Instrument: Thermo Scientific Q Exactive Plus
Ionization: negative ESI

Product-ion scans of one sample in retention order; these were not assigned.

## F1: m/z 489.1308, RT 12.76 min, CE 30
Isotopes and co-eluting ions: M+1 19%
{"mass": [489.1307, 324.6109, 266.4181, 264.5145, 199.3827, 153.6567, 137.0214, 114.6966, 110.5143, 107.1810, 97.4406, 71.4789, 70.2444, 67.9131, 54.3328],
 "rel_int": [999, 124, 121, 120, 126, 136, 167, 125, 114, 110, 483, 132, 113, 842, 121]}

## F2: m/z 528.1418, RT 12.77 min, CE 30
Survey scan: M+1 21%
{"mass": [175.0100, 107.0671, 84.0089, 61.9884],
 "rel_int": [86, 86, 999, 857]}

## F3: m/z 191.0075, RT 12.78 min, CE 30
{"mass": [146.9385, 102.9487, 87.9252, 58.9589],
 "rel_int": [263, 999, 66, 43]}

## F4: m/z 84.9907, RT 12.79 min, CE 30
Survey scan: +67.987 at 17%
{"mass": [60.7099],
 "rel_int": [999]}

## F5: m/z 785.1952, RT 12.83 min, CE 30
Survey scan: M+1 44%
{"mass": [785.1943, 401.0874, 313.0717, 209.0455, 121.0294],
 "rel_int": [195, 84, 107, 768, 999]}

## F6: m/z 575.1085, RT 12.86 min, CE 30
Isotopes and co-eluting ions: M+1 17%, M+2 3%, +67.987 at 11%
{"mass": [575.1096, 449.0786, 447.3079, 429.0702, 409.0628, 375.6727, 369.0517, 235.1645, 228.1464, 176.9687, 141.1201, 122.1437, 61.9882],
 "rel_int": [999, 509, 410, 619, 646, 493, 524, 420, 469, 439, 347, 359, 431]}

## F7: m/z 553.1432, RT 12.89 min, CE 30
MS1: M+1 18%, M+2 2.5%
{"mass": [553.1440, 525.3265, 407.1073, 387.1003, 385.6711, 320.3218, 249.0338, 159.1264, 150.9111, 61.9882],
 "rel_int": [999, 94, 118, 414, 83, 86, 105, 103, 85, 99]}

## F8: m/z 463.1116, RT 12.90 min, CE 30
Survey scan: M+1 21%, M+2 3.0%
{"mass": [463.1113, 194.9885, 149.0007, 67.9234],
 "rel_int": [999, 994, 90, 78]}

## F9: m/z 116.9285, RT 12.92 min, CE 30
{"mass": [108.4315, 103.0718, 97.4409, 65.9814],
 "rel_int": [157, 152, 999, 155]}

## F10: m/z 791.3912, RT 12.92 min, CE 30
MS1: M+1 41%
{"mass": [112.9855],
 "rel_int": [999]}

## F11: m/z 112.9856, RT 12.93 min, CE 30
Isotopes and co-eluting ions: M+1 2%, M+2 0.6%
{"mass": [97.4389, 84.9174, 75.0272, 69.5773, 69.5740, 57.8017],
 "rel_int": [999, 661, 532, 709, 899, 581]}

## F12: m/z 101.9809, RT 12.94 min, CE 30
{"mass": [88.0195, 70.3555, 65.3167, 54.0544],
 "rel_int": [938, 891, 999, 825]}

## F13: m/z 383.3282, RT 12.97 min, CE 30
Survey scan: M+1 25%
{"mass": [383.3279, 339.3387, 339.0311, 337.2345, 315.2542, 313.2386, 254.2500, 145.0982],
 "rel_int": [999, 22, 15, 17, 140, 13, 13, 297]}

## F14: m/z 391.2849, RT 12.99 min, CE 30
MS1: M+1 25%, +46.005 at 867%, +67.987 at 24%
{"mass": [391.2852, 373.2753],
 "rel_int": [999, 7]}

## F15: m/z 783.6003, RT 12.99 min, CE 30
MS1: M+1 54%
{"mass": [783.6005, 392.2885, 391.2853],
 "rel_int": [63, 125, 999]}

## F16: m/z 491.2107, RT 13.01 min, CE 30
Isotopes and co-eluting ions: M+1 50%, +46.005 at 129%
{"mass": [491.2114, 463.2164, 372.7079, 273.9119, 116.9284, 115.9208, 100.9334, 99.9259, 86.8645],
 "rel_int": [999, 66, 29, 28, 391, 88, 28, 78, 25]}

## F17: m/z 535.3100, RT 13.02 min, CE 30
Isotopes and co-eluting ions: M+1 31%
{"mass": [535.3099, 461.2189, 133.8288, 96.9599, 68.0201],
 "rel_int": [999, 9, 7, 37, 20]}

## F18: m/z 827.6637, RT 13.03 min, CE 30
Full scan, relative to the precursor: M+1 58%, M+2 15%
{"mass": [409.2956, 392.2887, 391.2853],
 "rel_int": [100, 160, 999]}

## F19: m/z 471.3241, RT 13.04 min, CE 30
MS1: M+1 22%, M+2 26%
{"mass": [265.1410, 130.0356, 96.9644, 91.0053],
 "rel_int": [976, 821, 960, 999]}

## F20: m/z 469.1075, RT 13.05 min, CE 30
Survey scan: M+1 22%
{"mass": [241.2174, 171.4062, 101.6582, 81.6478, 77.6840, 72.1146, 71.4080, 71.2811],
 "rel_int": [999, 832, 746, 832, 789, 765, 769, 734]}

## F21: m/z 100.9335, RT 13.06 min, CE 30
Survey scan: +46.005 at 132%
{"mass": [97.4392, 92.7595, 68.6635],
 "rel_int": [677, 312, 999]}

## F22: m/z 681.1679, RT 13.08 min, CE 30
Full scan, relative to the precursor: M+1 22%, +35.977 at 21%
{"mass": [681.1729, 535.1284, 515.1235, 495.1195, 410.4326, 390.7105, 359.2004, 350.0292, 151.9962, 70.9295],
 "rel_int": [999, 242, 411, 367, 195, 246, 238, 259, 200, 201]}

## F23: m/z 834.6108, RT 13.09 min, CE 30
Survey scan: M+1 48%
{"mass": [504.3088, 316.2580, 315.2541, 297.2438, 279.2327],
 "rel_int": [112, 95, 999, 56, 96]}

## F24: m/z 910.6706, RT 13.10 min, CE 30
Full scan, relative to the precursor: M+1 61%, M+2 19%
{"mass": [910.6743, 505.3123, 504.3092, 392.2885, 391.2851, 345.2794, 280.2375, 279.2326, 224.0696],
 "rel_int": [188, 77, 422, 127, 999, 45, 46, 526, 49]}

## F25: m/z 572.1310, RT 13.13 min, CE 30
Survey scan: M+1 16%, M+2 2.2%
{"mass": [301.0227, 84.0090, 68.1006, 61.9882],
 "rel_int": [166, 999, 94, 58]}

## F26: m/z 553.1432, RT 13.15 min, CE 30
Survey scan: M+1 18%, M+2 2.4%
{"mass": [553.1443, 104.8582, 88.1084, 79.0123, 67.8797, 56.9223],
 "rel_int": [644, 172, 191, 147, 999, 155]}

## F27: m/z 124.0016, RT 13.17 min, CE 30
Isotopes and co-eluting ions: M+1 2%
{"mass": [68.0959, 63.9882, 55.2362],
 "rel_int": [999, 928, 964]}

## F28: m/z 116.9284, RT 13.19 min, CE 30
{"mass": [97.4376, 82.0090, 67.9226, 66.6245, 64.6521, 50.0701],
 "rel_int": [634, 136, 999, 134, 132, 140]}

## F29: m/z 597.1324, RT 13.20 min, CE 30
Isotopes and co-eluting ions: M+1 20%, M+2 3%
{"mass": [597.1321, 471.1011, 451.0957, 431.0890, 371.0707, 315.0501, 307.0359, 287.0314, 281.2389, 280.2362, 279.2329, 242.0158, 241.0113, 153.9988, 152.9957, 103.0401, 96.9696, 78.9589],
 "rel_int": [185, 490, 401, 100, 105, 164, 108, 101, 335, 927, 629, 158, 384, 129, 999, 113, 175, 512]}

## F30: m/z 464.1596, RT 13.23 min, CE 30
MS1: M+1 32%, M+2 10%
{"mass": [361.1335, 267.2326, 248.9854, 196.0372, 116.0836, 96.9600, 84.0090, 80.8905, 78.9589],
 "rel_int": [130, 671, 48, 57, 50, 382, 999, 44, 66]}
